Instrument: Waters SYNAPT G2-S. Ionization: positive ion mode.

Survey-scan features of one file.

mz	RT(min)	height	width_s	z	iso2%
192.154	6.88	4.6e2	12	-	-
91.047	6.88	2.1e2	26	-	-
236.936	6.88	2.0e2	9	-	-
258.885	6.88	1.7e2	11	-	-
187.091	6.88	1.3e2	9	-	-
191.933	6.93	4.4e2	12	-	-
429.247	6.95	2.7e2	31	-	-
156.075	6.95	2.4e2	10	-	-
92.959	6.95	2.1e2	37	-	-
192.936	6.96	3.3e2	17	-	-
229.100	6.96	2.4e2	6	-	-
220.933	6.96	1.2e2	7	-	-
130.057	6.96	1.2e2	12	-	-
236.164	6.98	2.0e2	20	-	-
504.348	6.99	3.8e2	7	-	-
181.103	6.99	2.8e2	25	-	-
230.888	7.01	4.2e2	4	-	-
150.121	7.01	3.4e2	5	-	-
172.972	7.01	2.7e2	29	-	-
123.073	7.01	2.4e2	31	-	-
131.943	7.01	1.9e2	6	-	-
183.958	7.01	1.5e2	13	-	-
237.107	7.01	1.4e2	11	-	-
249.108	7.01	1.1e2	6	-	-
151.917	7.02	5.7e2	8	-	-
192.943	7.02	3.6e2	13	-	-
110.002	7.02	2.6e2	16	-	-
201.883	7.02	1.9e2	38	-	-
143.953	7.02	1.5e2	13	-	-
138.958	7.02	1.4e2	6	-	-
199.090	7.04	5.6e2	17	-	-
199.177	7.04	3.6e2	13	-	-
195.095	7.04	3.0e2	6	-	-
179.101	7.04	3.0e2	14	-	-
148.033	7.06	2.2e2	37	-	-
277.097	7.06	2.1e2	6	-	-
258.885	7.06	1.7e2	13	-	-
209.111	7.06	1.5e2	10	-	-
174.123	7.06	1.3e2	19	-	-
130.960	7.08	4.7e2	26	-	-
177.121	7.08	2.4e2	13	-	-
413.275	7.08	2.3e2	18	-	-
124.949	7.08	1.2e2	20	-	-
173.075	7.10	4.2e2	11	-	-
157.998	7.10	2.1e2	44	-	-
238.119	7.10	1.9e2	9	-	-
168.949	7.10	1.9e2	10	-	-
181.080	7.10	1.5e2	9	-	-
217.098	7.14	6.0e2	14	1	-
181.927	7.16	3.6e2	17	-	-
216.126	7.16	3.4e2	13	-	-
525.297	7.17	3.7e2	7	-	-
179.057	7.17	2.3e2	8	-	-
163.070	7.17	1.8e2	18	-	-
209.075	7.17	1.5e2	10	-	-
194.112	7.19	6.1e2	9	-	-
231.117	7.19	3.9e2	17	-	-
309.183	7.19	2.0e2	4	-	-
273.165	7.19	1.9e2	8	-	-
153.084	7.19	1.5e2	7	-	-
138.984	7.20	2.5e2	11	-	-
223.091	7.20	2.1e2	5	-	-
136.106	7.20	1.2e2	6	-	-
200.143	7.22	5.9e2	7	-	-
197.124	7.22	4.1e2	19	-	-
259.146	7.22	3.4e2	18	-	-
235.043	7.22	2.6e2	17	-	-
97.955	7.22	2.3e2	15	-	-
170.089	7.22	2.0e2	18	-	-
135.986	7.22	2.0e2	37	-	-
245.130	7.22	1.9e2	13	-	-
170.974	7.22	1.7e2	6	-	-
163.105	7.22	1.6e2	18	-	-
172.107	7.22	5.0e2	7	-	-
190.929	7.22	4.5e2	79	-	-
97.984	7.22	2.4e2	14	-	-
183.108	7.24	5.3e2	11	-	-
114.965	7.24	2.0e2	4	-	-
216.124	7.25	4.8e2	4	-	-
89.933	7.25	3.1e2	36	-	-
101.933	7.25	1.6e2	16	-	-
114.963	7.28	5.2e2	12	-	-
585.304	7.28	4.7e2	5	-	-
592.407	7.28	3.8e2	4	-	-
312.324	7.28	2.6e2	8	-	-
131.944	7.28	2.4e2	11	-	-
273.131	7.28	2.1e2	22	-	-
318.226	7.29	3.4e2	3	-	-
116.969	7.29	2.2e2	14	-	-
174.007	7.29	2.0e2	8	-	-
130.960	7.30	5.4e2	27	-	-
181.929	7.30	3.3e2	9	-	-
124.080	7.30	2.9e2	21	-	-
105.947	7.30	1.5e2	17	-	-
371.230	7.30	1.3e2	8	-	-
208.940	7.34	2.1e2	14	-	-
158.955	7.34	1.8e2	6	-	-
118.060	7.36	2.9e2	8	-	-
143.953	7.36	2.7e2	8	-	-
114.085	7.36	2.6e2	14	-	-
307.117	7.36	2.2e2	6	-	-
98.979	7.36	1.9e2	47	-	-
209.112	7.36	1.8e2	12	-	-
144.075	7.37	3.3e2	8	-	-
177.122	7.37	3.0e2	21	-	-
285.298	7.37	1.9e2	3	-	-
209.924	7.38	3.5e2	15	-	-
181.102	7.38	1.8e2	13	-	-
133.058	7.38	1.8e2	6	-	-
138.983	7.40	3.5e2	12	-	-
115.957	7.40	2.5e2	18	-	-
195.908	7.41	6.0e2	14	-	-
252.025	7.41	2.6e2	15	-	-
413.270	7.43	3.3e2	26	-	-
172.971	7.44	3.8e2	8	-	-
199.144	7.44	3.4e2	12	-	-
146.975	7.44	1.8e2	15	-	-
268.910	7.46	4.2e2	10	-	-
143.101	7.46	3.7e2	5	-	-
945.380	7.46	3.0e2	22	-	-
188.160	7.47	6.1e2	10	-	-
192.153	7.47	5.8e2	8	-	-
986.390	7.47	4.2e2	14	-	-
142.958	7.47	2.1e2	6	-	-
95.967	7.47	2.0e2	23	-	-
112.960	7.47	1.7e2	12	-	-
138.958	7.49	5.5e2	10	-	-
191.936	7.49	4.3e2	17	-	-
192.944	7.49	3.3e2	20	-	-
944.378	7.50	5.7e2	23	-	-
163.033	7.50	4.0e2	27	-	-
151.918	7.50	2.7e2	13	-	-
285.240	7.52	5.2e2	14	-	-
114.085	7.52	3.6e2	14	-	-
366.143	7.52	3.6e2	16	-	-
118.079	7.52	3.0e2	58	-	-
118.059	7.52	2.4e2	10	-	-
127.025	7.56	3.4e2	16	-	-
289.157	7.61	4.9e2	13	-	-
199.175	7.61	4.3e2	7	-	-
170.092	7.61	3.8e2	34	-	-
287.125	7.61	3.1e2	11	-	-
179.058	7.64	4.4e2	16	-	-
257.190	7.64	4.3e2	9	-	-
289.163	7.64	3.8e2	9	-	-
148.070	7.64	2.8e2	14	-	-
105.947	7.64	2.2e2	23	-	-
172.106	7.64	1.9e2	20	-	-
131.924	7.67	2.4e2	24	-	-
285.129	7.70	6.0e2	24	-	-
97.955	7.70	3.9e2	22	-	-
225.108	7.70	2.9e2	11	-	-
91.014	7.70	1.9e2	23	-	-
245.136	7.73	5.4e2	18	-	-
207.095	7.73	4.2e2	7	-	-
245.112	7.73	3.3e2	19	-	-
101.053	7.73	2.4e2	20	-	-
174.006	7.79	2.8e2	24	-	-
251.016	7.82	2.6e2	13	-	-
246.861	7.82	1.8e2	14	-	-
267.157	7.85	4.8e2	11	-	-
174.123	7.85	1.9e2	17	-	-
158.955	7.89	2.2e2	25	-	-
227.123	7.92	4.8e2	34	-	-
94.959	7.92	3.8e2	28	-	-
172.973	7.92	2.1e2	12	-	-
102.948	7.92	2.1e2	28	-	-
295.154	7.92	1.4e2	17	-	-
161.006	7.97	1.8e2	17	-	-
211.090	7.99	5.5e2	7	-	-
195.909	7.99	4.0e2	11	-	-
284.055	7.99	3.5e2	14	-	-
125.090	7.99	3.4e2	22	-	-
172.128	7.99	2.9e2	20	-	-
153.085	7.99	2.0e2	11	-	-
149.018	8.02	6.3e2	22	-	-
258.148	8.02	3.3e2	24	-	-
167.100	8.02	2.9e2	19	-	-
367.265	8.02	2.5e2	30	-	-
219.055	8.02	2.2e2	11	-	-
251.018	8.04	3.4e2	16	-	-
114.962	8.04	2.9e2	16	-	-
111.962	8.04	2.9e2	42	-	-
255.063	8.04	2.3e2	20	-	-
190.930	8.07	3.1e2	13	-	-
109.962	8.07	1.9e2	22	-	-
171.114	8.07	1.8e2	16	-	-
197.125	8.10	3.7e2	35	-	-
269.135	8.10	3.4e2	26	-	-
157.996	8.10	2.5e2	31	-	-
91.048	8.10	1.7e2	14	-	-
179.061	8.13	4.4e2	22	-	-
140.990	8.13	3.9e2	18	-	-
97.954	8.13	2.4e2	21	-	-
199.091	8.13	2.4e2	22	-	-
124.080	8.13	1.9e2	20	-	-
118.024	8.18	5.0e2	37	-	-
174.145	8.18	2.9e2	43	-	-
159.112	8.22	4.7e2	16	-	-
105.063	8.22	2.8e2	37	-	-
192.945	8.22	2.6e2	18	-	-
153.084	8.25	4.4e2	20	-	-
175.127	8.25	4.0e2	8	-	-
209.922	8.25	1.9e2	9	-	-
480.285	8.28	5.6e2	9	-	-
98.978	8.31	5.0e2	9	-	-
119.078	8.31	4.8e2	7	-	-
255.154	8.36	2.9e2	13	-	-
127.025	8.47	4.9e2	31	-	-
140.062	8.47	4.6e2	12	-	-
199.175	8.47	4.5e2	29	-	-
195.096	8.47	3.4e2	12	-	-
179.066	8.47	3.0e2	19	-	-
240.093	8.47	2.0e2	14	-	-
312.327	8.50	4.1e2	26	-	-
179.058	8.50	3.6e2	18	-	-
109.094	8.50	3.4e2	25	-	-
192.098	8.50	3.0e2	18	-	-
91.014	8.53	4.5e2	31	-	-
269.134	8.53	3.4e2	16	-	-
181.116	8.53	3.2e2	22	-	-
181.104	8.53	1.6e2	12	-	-
156.036	8.55	4.9e2	35	-	-
116.969	8.55	3.9e2	18	-	-
158.090	8.55	3.9e2	9	-	-
140.062	8.55	3.3e2	34	-	-
199.144	8.55	1.6e2	18	-	-
170.091	8.60	4.4e2	21	-	-
287.182	8.60	3.6e2	17	-	-
145.029	8.60	3.3e2	21	-	-
191.937	8.62	3.0e2	15	-	-
118.080	8.62	2.2e2	24	-	-
174.144	8.68	2.9e2	11	-	-
118.019	8.68	2.5e2	13	-	-
195.907	8.70	4.4e2	13	-	-
199.177	8.70	3.7e2	17	-	-
413.272	8.70	3.7e2	40	-	-
121.041	8.70	3.1e2	27	-	-
170.113	8.70	3.0e2	15	-	-
152.054	8.70	2.8e2	16	-	-
123.110	8.70	2.4e2	15	-	-
127.972	8.70	2.1e2	12	-	-
163.106	8.72	2.1e2	21	-	-
107.079	8.75	3.2e2	15	-	-
117.085	8.75	3.1e2	9	-	-
165.985	8.75	2.7e2	10	-	-
446.109	8.75	2.1e2	17	-	-
219.170	8.75	2.0e2	14	-	-
302.080	8.75	1.6e2	9	-	-
102.947	8.77	3.4e2	24	-	-
191.100	8.82	4.9e2	19	-	-
151.106	8.82	3.7e2	26	-	-
179.066	8.82	3.1e2	9	-	-
167.101	8.82	2.8e2	25	-	-
227.123	8.85	3.5e2	6	-	-
285.296	8.85	2.8e2	18	-	-
132.041	8.85	2.7e2	7	-	-
253.138	8.85	2.0e2	21	-	-
179.083	8.88	4.9e2	32	-	-
235.168	8.88	3.8e2	25	-	-
269.060	8.88	3.4e2	13	-	-
279.156	8.88	1.8e2	17	-	-
192.943	8.88	1.7e2	16	-	-
179.060	8.90	5.5e2	23	-	-
194.115	8.90	5.3e2	15	-	-
89.933	8.90	2.6e2	38	-	-
174.122	8.90	2.1e2	25	-	-
161.073	8.92	6.0e2	19	-	-
201.108	8.92	5.4e2	5	-	-
223.091	8.92	3.5e2	13	-	-
387.238	8.94	4.4e2	8	-	-
125.090	8.94	2.7e2	22	-	-
173.128	8.94	2.5e2	14	-	-
265.180	8.94	1.5e2	16	-	-
239.122	8.96	6.1e2	22	-	-
118.026	8.96	5.8e2	11	-	-
91.047	8.96	4.4e2	33	-	-
251.123	8.96	3.3e2	31	-	-
221.113	8.96	3.2e2	15	-	-
101.052	9.02	6.0e2	10	-	-
312.327	9.02	3.5e2	34	-	-
192.169	9.05	3.8e2	14	-	-
199.144	9.05	3.2e2	19	-	-
198.180	9.06	4.9e2	3	-	-
235.127	9.06	4.1e2	39	-	-
269.133	9.06	3.2e2	16	-	-
261.129	9.06	3.1e2	9	-	-
107.079	9.06	2.6e2	10	-	-
206.188	9.06	2.5e2	16	-	-
281.135	9.06	2.4e2	7	-	-
167.030	9.06	1.4e2	10	-	-
175.071	9.08	4.9e2	14	-	-
161.006	9.08	3.5e2	24	-	-
178.120	9.08	3.0e2	9	-	-
117.953	9.08	2.8e2	15	-	-
227.088	9.08	2.0e2	8	-	-
159.112	9.08	2.0e2	21	-	-
143.974	9.08	1.8e2	15	-	-
261.107	9.08	1.8e2	12	-	-
140.988	9.10	4.4e2	16	-	-
487.200	9.10	3.1e2	6	-	-
131.944	9.10	2.3e2	14	-	-
219.134	9.10	2.2e2	9	-	-
329.136	9.10	2.2e2	11	-	-
179.103	9.10	2.1e2	9	-	-
117.063	9.11	3.7e2	15	-	-
277.140	9.11	3.0e2	15	-	-
155.064	9.11	2.7e2	39	-	-
95.079	9.11	1.9e2	4	-	-
329.195	9.13	4.9e2	8	-	-
158.956	9.14	1.9e2	11	-	-
125.090	9.16	5.2e2	4	-	-
189.087	9.16	4.6e2	11	-	-
144.133	9.16	4.5e2	5	-	-
487.207	9.16	3.1e2	8	-	-
81.063	9.16	2.3e2	11	-	-
221.150	9.16	2.0e2	8	-	-
98.979	9.16	1.5e2	12	-	-
236.161	9.17	5.3e2	12	-	-
249.143	9.17	3.9e2	10	-	-
193.117	9.17	3.6e2	31	-	-
359.206	9.17	3.5e2	4	-	-
192.141	9.17	2.8e2	13	-	-
263.163	9.17	2.0e2	5	-	-
301.198	9.19	4.6e2	13	-	-
170.991	9.23	6.2e2	12	-	-
87.997	9.23	4.3e2	16	-	-
425.319	9.23	4.0e2	10	-	-
112.961	9.23	2.6e2	39	-	-
159.076	9.23	1.7e2	10	-	-
163.034	9.26	5.6e2	10	-	-
227.123	9.26	3.8e2	13	-	-
77.032	9.26	3.1e2	11	-	-
172.972	9.26	3.1e2	22	-	-
251.161	9.26	2.8e2	13	-	-
317.050	9.26	2.3e2	12	-	-
114.959	9.26	1.8e2	9	-	-
221.071	9.28	6.2e2	5	-	-
267.156	9.28	3.0e2	16	-	-
174.123	9.28	2.2e2	13	-	-
169.081	9.28	1.9e2	19	-	-
101.957	9.28	1.6e2	11	-	-
291.155	9.30	5.0e2	14	-	-
112.949	9.30	4.6e2	11	-	-
255.155	9.30	4.4e2	20	-	-
175.106	9.30	3.5e2	13	-	-
97.984	9.30	3.1e2	53	-	-
397.167	9.30	2.7e2	15	-	-
127.069	9.30	2.3e2	9	-	-
307.189	9.32	3.7e2	12	-	-
261.128	9.32	3.6e2	20	-	-
429.248	9.32	3.1e2	20	-	-
357.177	9.32	3.0e2	13	-	-
275.162	9.32	2.8e2	11	-	-
219.170	9.32	2.5e2	16	-	-
325.214	9.32	2.3e2	17	-	-
313.165	9.34	3.9e2	18	-	-
413.144	9.34	3.9e2	7	-	-
158.091	9.34	3.4e2	13	-	-
219.134	9.34	2.3e2	34	-	-
223.128	9.34	2.1e2	27	-	-
137.091	9.34	2.0e2	13	-	-
257.169	9.36	5.3e2	10	-	-
101.053	9.36	5.3e2	9	-	-
265.178	9.36	3.7e2	19	-	-
151.106	9.36	2.8e2	17	-	-
149.126	9.38	5.2e2	10	-	-
172.128	9.38	3.9e2	12	-	-
237.109	9.38	1.9e2	14	-	-
105.998	9.38	1.5e2	17	-	-
111.962	9.41	2.8e2	38	-	-
147.075	9.41	2.3e2	8	-	-
156.885	9.41	2.2e2	19	-	-
162.094	9.41	1.4e2	12	-	-
236.165	9.47	6.1e2	13	-	-
235.128	9.47	4.5e2	24	-	-
413.276	9.47	4.2e2	34	-	-
220.202	9.47	4.2e2	22	-	-
147.111	9.47	2.7e2	42	-	-
165.086	9.47	1.9e2	20	-	-
77.031	9.49	3.3e2	15	-	-
191.102	9.49	3.2e2	23	-	-
216.135	9.49	2.4e2	8	-	-
124.948	9.49	1.7e2	22	-	-
182.957	9.52	5.6e2	53	-	-
156.036	9.52	5.2e2	15	-	-
234.218	9.52	2.7e2	20	-	-
181.927	9.52	2.5e2	25	-	-
331.206	9.52	2.5e2	20	-	-
214.915	9.55	6.1e2	9	-	-
331.191	9.55	3.9e2	13	-	-
135.075	9.55	2.8e2	32	-	-
206.186	9.55	2.5e2	11	-	-
261.144	9.58	4.3e2	14	-	-
309.207	9.58	4.0e2	32	-	-
133.095	9.58	3.0e2	38	-	-
239.161	9.58	2.3e2	18	-	-
575.299	9.58	1.8e2	14	-	-
195.134	9.61	3.8e2	36	-	-
214.140	9.61	3.3e2	14	-	-
